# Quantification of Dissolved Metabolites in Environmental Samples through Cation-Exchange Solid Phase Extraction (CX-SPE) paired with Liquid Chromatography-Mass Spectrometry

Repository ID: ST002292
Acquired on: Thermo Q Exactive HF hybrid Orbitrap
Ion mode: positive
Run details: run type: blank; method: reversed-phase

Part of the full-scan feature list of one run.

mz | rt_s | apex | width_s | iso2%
155.107 | 273 | 1.2e5 | 6 | -
216.097 | 274 | 2.1e5 | 18 | -
152.017 | 274 | 1.1e5 | 12 | -
124.544 | 274 | 1.0e5 | 13 | -
123.044 | 274 | 3.8e5 | 78 | -
143.011 | 274 | 1.1e5 | 15 | -
124.043 | 274 | 1.0e5 | 5 | -
232.977 | 274 | 1.3e5 | 8 | -
143.485 | 274 | 1.4e5 | 3 | -
361.616 | 274 | 1.0e5 | 4 | -
92.523 | 275 | 9.5e4 | 3 | -
155.994 | 275 | 1.2e5 | 10 | -
314.962 | 275 | 1.0e5 | 2 | -
149.060 | 275 | 2.4e5 | 4 | -
124.041 | 275 | 1.5e5 | 6 | -
165.985 | 275 | 1.4e5 | 2 | -
159.000 | 276 | 5.1e5 | 288 | -
104.009 | 276 | 2.7e5 | 132 | -
137.988 | 276 | 4.3e5 | 237 | -
157.488 | 276 | 1.6e5 | 4 | -
143.485 | 276 | 1.4e5 | 6 | -
158.521 | 276 | 1.4e5 | 7 | -
156.987 | 276 | 1.1e5 | 18 | -
188.563 | 277 | 2.7e5 | 2 | -
172.032 | 277 | 2.5e5 | 15 | -
247.501 | 277 | 1.6e5 | 7 | -
302.953 | 277 | 1.1e5 | 5 | -
195.994 | 278 | 1.4e5 | 14 | -
349.609 | 278 | 1.9e5 | 9 | -
202.029 | 278 | 1.1e5 | 5 | -
270.026 | 278 | 6.3e5 | 3 | -
222.539 | 278 | 2.5e5 | 7 | -
283.951 | 278 | 9.5e4 | 18 | -
274.021 | 278 | 2.3e5 | 3 | -
357.944 | 278 | 1.1e5 | 6 | -
507.327 | 278 | 1.0e5 | 5 | -
185.042 | 278 | 9.4e4 | 17 | -
158.521 | 279 | 1.2e5 | 9 | -
111.021 | 279 | 4.6e5 | 4 | -
227.983 | 279 | 1.6e5 | 40 | -
134.987 | 279 | 3.8e5 | 51 | -
165.985 | 279 | 1.5e5 | 5 | -
129.053 | 279 | 1.0e5 | 10 | -
173.022 | 280 | 1.0e5 | 2 | -
369.288 | 280 | 1.6e5 | 9 | -
520.334 | 280 | 1.0e5 | 12 | -
173.995 | 281 | 1.5e5 | 2 | -
149.035 | 281 | 1.0e5 | 9 | -
332.055 | 281 | 9.7e4 | 15 | -
222.538 | 281 | 2.4e5 | 6 | -
155.994 | 281 | 1.0e5 | 5 | -
124.042 | 282 | 1.2e5 | 5 | -
177.011 | 282 | 1.2e5 | 6 | -
353.958 | 282 | 1.0e5 | 12 | -
341.933 | 282 | 1.0e5 | 5 | -
160.031 | 283 | 1.4e5 | 21 | -
232.978 | 283 | 1.1e5 | 7 | -
104.031 | 283 | 4.5e5 | 40 | -
219.048 | 283 | 1.4e5 | 4 | -
183.989 | 283 | 9.8e4 | 7 | -
163.003 | 284 | 2.6e5 | 3 | -
209.008 | 284 | 2.2e5 | 11 | -
143.011 | 284 | 1.2e5 | 2 | -
155.994 | 284 | 1.4e5 | 10 | -
110.522 | 284 | 3.0e5 | 11 | -
111.969 | 284 | 1.2e5 | 28 | -
183.989 | 284 | 1.2e5 | 1 | -
143.011 | 285 | 1.7e5 | 6 | -
243.081 | 285 | 1.2e5 | 3 | -
207.998 | 285 | 4.3e5 | 45 | -
163.003 | 285 | 3.1e5 | 2 | -
216.097 | 285 | 2.5e5 | 28 | -
125.038 | 285 | 1.7e5 | 61 | -
236.549 | 285 | 1.2e5 | 2 | -
490.921 | 285 | 1.1e5 | 10 | -
297.085 | 285 | 9.9e4 | 15 | -
111.021 | 286 | 4.7e5 | 6 | -
172.032 | 286 | 2.7e5 | 12 | -
165.985 | 286 | 1.8e5 | 7 | -
166.080 | 286 | 1.5e5 | 2 | -
200.027 | 287 | 2.9e5 | 42 | -
177.010 | 287 | 1.3e5 | 3 | -
126.037 | 287 | 9.8e4 | 10 | -
209.982 | 287 | 9.7e4 | 3 | -
173.995 | 287 | 9.5e4 | 5 | -
163.003 | 287 | 3.4e5 | 7 | -
124.043 | 287 | 1.1e5 | 7 | -
222.539 | 287 | 2.5e5 | 10 | -
219.048 | 287 | 1.3e5 | 27 | -
106.066 | 288 | 2.2e5 | 3 | -
249.334 | 288 | 1.7e5 | 12 | -
152.017 | 288 | 1.1e5 | 9 | -
314.962 | 288 | 9.4e4 | 7 | -
114.018 | 288 | 1.1e5 | 15 | -
244.949 | 288 | 1.6e5 | 52 | -
303.178 | 288 | 1.3e5 | 2 | -
155.107 | 289 | 1.5e5 | 8 | -
171.984 | 289 | 1.2e5 | 8 | -
110.522 | 289 | 2.3e5 | 3 | -
165.985 | 289 | 1.2e5 | 1 | -
302.953 | 289 | 9.7e4 | 11 | -
275.967 | 289 | 1.9e5 | 5 | -
229.969 | 289 | 1.3e5 | 2 | -
109.102 | 289 | 1.2e5 | 4 | -
183.989 | 289 | 9.5e4 | 6 | -
144.024 | 290 | 4.2e5 | 108 | -
355.474 | 290 | 1.2e5 | 3 | -
142.034 | 290 | 1.2e5 | 7 | -
165.985 | 290 | 1.5e5 | 5 | -
143.485 | 290 | 1.3e5 | 6 | -
113.036 | 290 | 1.3e5 | 2 | -
158.521 | 290 | 1.2e5 | 6 | -
225.030 | 290 | 1.1e5 | 13 | -
271.973 | 291 | 1.2e5 | 19 | -
321.078 | 291 | 1.1e5 | 5 | -
217.982 | 291 | 2.7e5 | 15 | -
135.096 | 291 | 2.3e5 | 2 | -
143.011 | 291 | 1.6e5 | 5 | -
272.090 | 292 | 9.9e4 | 4 | -
206.154 | 292 | 1.7e5 | 39 | -
183.112 | 292 | 1.4e5 | 2 | -
116.071 | 292 | 1.1e5 | 2 | -
143.485 | 293 | 1.1e5 | 6 | -
158.521 | 293 | 1.1e5 | 6 | -
311.110 | 293 | 2.7e5 | 3 | -
110.522 | 293 | 2.5e5 | 3 | -
305.124 | 293 | 2.3e5 | 3 | -
185.545 | 293 | 9.9e4 | 3 | -
334.125 | 294 | 4.3e5 | 4 | -
280.096 | 294 | 2.1e5 | 3 | -
275.551 | 294 | 1.2e5 | 4 | -
92.523 | 294 | 1.2e5 | 6 | -
172.070 | 294 | 1.1e5 | 6 | -
262.085 | 294 | 1.1e5 | 2 | -
114.018 | 294 | 1.0e5 | 1 | -
102.533 | 294 | 3.2e5 | 18 | -
264.098 | 294 | 2.4e5 | 3 | -
306.081 | 294 | 2.3e5 | 4 | -
328.049 | 294 | 1.7e5 | 3 | -
301.102 | 294 | 1.3e5 | 3 | -
139.547 | 294 | 1.2e5 | 4 | -
267.064 | 294 | 1.2e5 | 3 | -
283.097 | 294 | 1.2e5 | 3 | -
177.011 | 294 | 1.1e5 | 7 | -
464.148 | 294 | 1.0e5 | 4 | -
332.113 | 294 | 6.3e5 | 4 | -
309.097 | 294 | 4.1e5 | 4 | -
289.074 | 294 | 2.7e5 | 4 | -
331.107 | 294 | 2.1e5 | 4 | -
160.060 | 294 | 1.8e5 | 4 | -
308.091 | 294 | 1.7e5 | 4 | -
263.091 | 294 | 1.4e5 | 3 | -
115.016 | 294 | 1.2e5 | 2 | -
306.113 | 294 | 1.2e5 | 3 | -
151.092 | 294 | 6.2e5 | 3 | -
290.080 | 294 | 5.1e5 | 4 | -
357.051 | 294 | 5.1e5 | 3 | -
426.182 | 294 | 2.8e5 | 2 | -
122.089 | 294 | 2.4e5 | 3 | -
329.056 | 294 | 2.0e5 | 3 | -
132.078 | 294 | 2.0e5 | 3 | -
467.209 | 294 | 1.8e5 | 2 | -
444.193 | 294 | 1.6e5 | 1 | -
491.031 | 294 | 1.5e5 | 3 | -
217.566 | 294 | 1.5e5 | 4 | -
307.084 | 294 | 1.3e5 | 2 | -
304.118 | 294 | 1.3e5 | 3 | -
330.100 | 294 | 1.2e5 | 4 | -
279.089 | 294 | 1.0e5 | 3 | -
307.120 | 294 | 1.0e5 | 3 | -
296.065 | 294 | 9.7e4 | 2 | -
385.046 | 295 | 3.9e5 | 4 | -
281.102 | 295 | 3.4e5 | 4 | -
265.055 | 295 | 3.1e5 | 4 | -
398.077 | 295 | 2.0e5 | 4 | -
124.041 | 295 | 1.5e5 | 5 | -
150.085 | 295 | 1.2e5 | 2 | -
266.058 | 295 | 1.1e5 | 3 | -
268.070 | 295 | 1.1e5 | 3 | -
160.023 | 295 | 1.0e5 | 40 | -
179.090 | 295 | 1.7e5 | 4 | -
123.097 | 295 | 1.0e5 | 2 | -
172.153 | 295 | 1.0e5 | 16 | -
151.556 | 295 | 1.8e5 | 5 | -
426.072 | 295 | 1.4e5 | 4 | -
110.522 | 296 | 3.2e5 | 4 | -
165.985 | 296 | 1.2e5 | 2 | -
150.552 | 296 | 9.4e4 | 3 | -
388.913 | 296 | 1.2e5 | 50 | -
188.564 | 297 | 3.2e5 | 6 | -
222.540 | 297 | 2.4e5 | 5 | -
143.485 | 297 | 1.2e5 | 8 | -
157.048 | 297 | 9.7e4 | 18 | -
111.021 | 297 | 4.9e5 | 11 | -
177.011 | 298 | 1.1e5 | 2 | -
223.040 | 298 | 9.5e4 | 21 | -
163.003 | 299 | 2.4e5 | 2 | -
235.015 | 299 | 1.2e5 | 4 | -
126.037 | 299 | 1.1e5 | 9 | -
314.962 | 299 | 9.4e4 | 5 | -
111.021 | 299 | 4.5e5 | 6 | -
158.107 | 299 | 1.6e5 | 7 | -
143.129 | 300 | 2.0e5 | 4 | -
381.100 | 300 | 1.5e5 | 3 | -
233.017 | 300 | 1.3e5 | 4 | -
369.288 | 300 | 1.3e5 | 5 | -
379.102 | 300 | 1.4e5 | 3 | -
124.041 | 300 | 1.4e5 | 6 | -
222.503 | 300 | 1.2e5 | 21 | -
202.029 | 300 | 1.0e5 | 10 | -
209.008 | 300 | 2.0e5 | 8 | -
273.464 | 300 | 1.1e5 | 15 | -
182.948 | 300 | 9.6e4 | 8 | -
165.985 | 301 | 1.3e5 | 8 | -
142.950 | 302 | 2.7e5 | 2 | -
143.012 | 302 | 1.6e5 | 2 | -
129.930 | 302 | 1.1e5 | 6 | -
143.131 | 302 | 9.8e4 | 2 | -
209.994 | 302 | 2.3e5 | 222 | -
332.213 | 302 | 1.6e5 | 4 | -
200.973 | 302 | 9.7e4 | 24 | -
229.969 | 302 | 9.5e4 | 23 | -
163.003 | 303 | 3.4e5 | 6 | -
326.254 | 303 | 2.7e5 | 5 | -
113.036 | 303 | 1.0e5 | 11 | -
177.010 | 303 | 9.8e4 | 4 | -
209.982 | 303 | 9.4e4 | 5 | -
302.953 | 303 | 1.0e5 | 5 | -
354.286 | 304 | 1.3e5 | 6 | -
232.481 | 304 | 9.8e4 | 8 | -
155.994 | 304 | 1.2e5 | 13 | -
329.194 | 304 | 1.1e5 | 6 | -
188.564 | 304 | 3.1e5 | 6 | -
310.231 | 304 | 1.2e5 | 8 | -
143.059 | 305 | 9.9e4 | 2 | -
188.564 | 306 | 2.8e5 | 3 | -
249.335 | 306 | 1.8e5 | 2 | -
232.978 | 306 | 1.1e5 | 6 | -
151.018 | 306 | 1.1e5 | 40 | -
143.011 | 306 | 1.7e5 | 5 | -
143.485 | 306 | 1.5e5 | 5 | -
165.985 | 306 | 1.3e5 | 3 | -
110.522 | 306 | 2.4e5 | 3 | -
297.012 | 306 | 1.0e5 | 23 | -
344.094 | 306 | 9.4e4 | 18 | -
249.092 | 307 | 3.6e5 | 3 | -
173.995 | 307 | 1.4e5 | 3 | -
490.921 | 307 | 1.1e5 | 9 | -
180.951 | 307 | 1.0e5 | 65 | -
222.540 | 307 | 2.3e5 | 6 | -
165.985 | 307 | 1.0e5 | 3 | -
295.124 | 308 | 1.3e5 | 3 | -
254.097 | 308 | 2.9e5 | 4 | -
167.549 | 308 | 2.1e5 | 20 | -
375.292 | 308 | 1.1e5 | 4 | -
163.003 | 308 | 2.6e5 | 3 | -
272.108 | 308 | 1.7e5 | 4 | -
216.097 | 309 | 2.2e5 | 14 | -
225.196 | 309 | 1.1e5 | 13 | -
144.138 | 309 | 2.8e5 | 5 | -
222.542 | 309 | 2.0e5 | 3 | -
177.011 | 309 | 1.1e5 | 3 | -
152.998 | 309 | 2.0e5 | 41 | -
124.041 | 309 | 1.4e5 | 10 | -
353.958 | 310 | 1.1e5 | 15 | -
155.993 | 310 | 1.3e5 | 3 | -
110.522 | 310 | 3.0e5 | 7 | -
103.038 | 310 | 1.0e5 | 6 | -
314.962 | 311 | 1.3e5 | 3 | -
301.163 | 311 | 1.2e5 | 6 | -
111.021 | 311 | 4.7e5 | 7 | -
163.003 | 311 | 2.8e5 | 3 | -
141.516 | 311 | 9.9e4 | 8 | -
273.464 | 312 | 9.7e4 | 6 | -
188.564 | 312 | 3.1e5 | 7 | -
143.011 | 312 | 1.9e5 | 16 | -
173.995 | 312 | 1.4e5 | 4 | -
123.046 | 312 | 1.3e5 | 12 | -
129.998 | 312 | 1.2e5 | 4 | -
178.991 | 312 | 1.0e5 | 59 | -
295.972 | 312 | 9.4e4 | 19 | -
177.011 | 313 | 1.2e5 | 3 | -
210.205 | 313 | 2.1e5 | 17 | -
192.498 | 313 | 1.8e5 | 6 | -
143.131 | 313 | 9.9e4 | 12 | -
155.994 | 314 | 1.1e5 | 4 | -
158.521 | 314 | 1.2e5 | 16 | -
111.537 | 314 | 1.0e5 | 1 | -
161.096 | 314 | 1.1e5 | 3 | -
274.090 | 314 | 9.8e4 | 4 | -
177.011 | 314 | 1.0e5 | 4 | -
143.012 | 315 | 1.4e5 | 2 | -
165.985 | 315 | 1.3e5 | 8 | -
163.003 | 315 | 3.0e5 | 4 | -
349.609 | 315 | 1.4e5 | 8 | -
162.985 | 315 | 9.5e4 | 2 | -
188.564 | 316 | 2.8e5 | 2 | -
110.522 | 317 | 2.9e5 | 6 | -
232.481 | 317 | 1.2e5 | 9 | -
114.039 | 317 | 1.1e5 | 9 | -
248.499 | 317 | 9.6e4 | 2 | -
275.071 | 318 | 3.0e5 | 3 | -
238.496 | 318 | 9.8e4 | 12 | -
208.989 | 318 | 9.8e4 | 10 | -
111.021 | 318 | 4.0e5 | 5 | -
157.898 | 319 | 2.0e5 | 2 | -
279.086 | 319 | 1.7e5 | 3 | -
147.035 | 319 | 9.5e4 | 10 | -
251.091 | 319 | 5.2e5 | 3 | -
156.060 | 319 | 2.3e5 | 3 | -
266.055 | 319 | 1.5e5 | 2 | -
256.070 | 319 | 1.5e5 | 3 | -
238.060 | 319 | 9.6e4 | 3 | -
222.541 | 319 | 2.4e5 | 10 | -
149.079 | 319 | 1.5e5 | 3 | -
265.008 | 319 | 1.4e5 | 5 | -
143.485 | 319 | 1.2e5 | 6 | -
323.967 | 319 | 4.3e5 | 253 | -
211.097 | 319 | 3.0e5 | 3 | -
281.060 | 319 | 1.8e5 | 2 | -
256.155 | 319 | 1.8e5 | 3 | -
165.985 | 319 | 1.4e5 | 2 | -
142.034 | 319 | 1.1e5 | 5 | -
233.079 | 320 | 3.3e5 | 3 | -
105.034 | 320 | 1.8e5 | 3 | -
124.043 | 320 | 1.4e5 | 6 | -
273.464 | 320 | 1.0e5 | 1 | -
258.149 | 321 | 1.5e5 | 22 | -
146.980 | 321 | 9.9e4 | 12 | -
164.519 | 321 | 1.2e5 | 12 | -
224.977 | 321 | 1.2e5 | 10 | -
165.985 | 321 | 1.1e5 | 3 | -
177.011 | 321 | 9.7e4 | 5 | -
163.003 | 322 | 3.0e5 | 6 | -
355.613 | 322 | 1.2e5 | 6 | -
152.098 | 322 | 1.1e5 | 3 | -
248.050 | 322 | 9.4e4 | 4 | -
209.008 | 322 | 2.2e5 | 18 | -
180.990 | 322 | 1.1e5 | 4 | -
379.957 | 323 | 3.3e5 | 241 | -
235.981 | 323 | 1.7e5 | 140 | -
113.036 | 323 | 1.1e5 | 4 | -
92.523 | 323 | 9.9e4 | 19 | -
344.094 | 323 | 9.6e4 | 12 | -
123.097 | 323 | 1.4e5 | 3 | -
232.155 | 323 | 1.2e5 | 37 | -
292.961 | 323 | 9.7e4 | 3 | -
149.016 | 324 | 1.2e5 | 21 | -
238.974 | 324 | 1.0e5 | 6 | -
173.995 | 324 | 9.8e4 | 3 | -
110.522 | 324 | 3.3e5 | 3 | -
222.541 | 324 | 2.5e5 | 5 | -
143.485 | 324 | 1.4e5 | 3 | -
245.490 | 324 | 1.0e5 | 5 | -
124.087 | 324 | 1.8e5 | 30 | -
180.175 | 324 | 1.5e5 | 3 | -
401.944 | 324 | 1.1e5 | 8 | -
177.011 | 324 | 1.0e5 | 2 | -
191.164 | 325 | 1.3e5 | 5 | -
115.016 | 325 | 9.8e4 | 19 | -
155.993 | 325 | 1.3e5 | 6 | -
111.021 | 326 | 4.6e5 | 7 | -
203.976 | 326 | 9.9e4 | 27 | -
158.521 | 326 | 1.2e5 | 12 | -
188.564 | 326 | 3.7e5 | 10 | -
143.485 | 326 | 1.2e5 | 2 | -
165.985 | 326 | 1.1e5 | 4 | -
375.292 | 327 | 1.3e5 | 4 | -
143.011 | 327 | 1.6e5 | 3 | -
369.288 | 327 | 1.2e5 | 11 | -
222.503 | 327 | 1.1e5 | 13 | -
163.003 | 328 | 3.3e5 | 14 | -
173.995 | 328 | 1.0e5 | 4 | -
124.041 | 328 | 1.8e5 | 8 | -
143.486 | 328 | 1.3e5 | 1 | -
104.031 | 329 | 5.9e5 | 33 | -
177.010 | 329 | 1.0e5 | 3 | -
94.546 | 329 | 9.9e4 | 11 | -
245.977 | 329 | 2.7e5 | 25 | -
136.022 | 330 | 2.1e5 | 8 | -
111.021 | 330 | 5.0e5 | 10 | -
110.522 | 330 | 3.6e5 | 7 | -
105.034 | 330 | 1.3e5 | 4 | -
177.010 | 330 | 1.1e5 | 4 | -
158.521 | 330 | 9.8e4 | 5 | -
165.985 | 331 | 1.1e5 | 4 | -
103.038 | 331 | 1.0e5 | 7 | -
143.131 | 331 | 9.6e4 | 6 | -
116.071 | 331 | 9.5e4 | 56 | -
102.533 | 332 | 3.0e5 | 27 | -
216.097 | 332 | 2.2e5 | 23 | -
104.031 | 332 | 5.6e5 | 6 | -
228.139 | 332 | 1.5e5 | 15 | -
283.951 | 333 | 1.1e5 | 29 | -
325.963 | 333 | 1.6e5 | 18 | -
204.009 | 333 | 1.6e5 | 61 | -
188.564 | 334 | 3.4e5 | 4 | -
209.008 | 334 | 2.2e5 | 11 | -
189.060 | 334 | 1.4e5 | 21 | -
390.038 | 334 | 1.1e5 | 14 | -
